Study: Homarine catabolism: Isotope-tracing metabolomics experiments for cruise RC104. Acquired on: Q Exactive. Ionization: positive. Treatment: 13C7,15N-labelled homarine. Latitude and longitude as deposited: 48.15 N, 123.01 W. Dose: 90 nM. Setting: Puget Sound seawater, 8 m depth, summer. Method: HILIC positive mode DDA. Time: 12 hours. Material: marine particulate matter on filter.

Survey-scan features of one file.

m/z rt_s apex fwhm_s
124.0437 131 1.1e4 14
216.0946 131 9.7e3 67
154.1225 131 9.5e3 28
157.1335 131 9.4e3 14
159.1127 131 9.4e3 11
73.0766 131 8.8e3 22
176.1432 131 8.5e3 10
294.0167 131 8.5e3 25
386.2016 133 2.1e4 13
111.0807 133 2.0e4 53
240.1956 133 1.9e4 20
205.1910 133 1.5e4 14
368.1911 133 1.2e4 19
301.9868 133 1.2e4 19
229.1908 133 1.1e4 25
153.1022 133 9.8e3 16
156.9906 133 8.2e3 22
283.1383 134 3.2e4 14
107.0705 134 2.8e4 29
329.1203 134 2.3e4 10
470.3699 134 1.7e4 22
140.1069 134 1.4e4 47
213.0754 134 1.3e4 9
158.0923 134 1.2e4 10
265.1279 134 9.7e3 9
437.3117 134 9.2e3 13
679.5110 134 8.8e3 19
117.0660 136 8.6e3 11
342.2118 136 8.2e3 6
258.2789 136 8.2e3 10
262.1435 137 9.6e3 19
436.3416 137 9.1e3 19
278.2112 137 8.6e3 13
304.2478 137 8.0e3 14
102.0917 139 3.7e4 44
288.1438 139 2.5e4 15
350.1805 139 1.2e4 36
159.1491 139 1.1e4 13
324.2278 140 2.7e4 12
176.1280 140 9.5e3 18
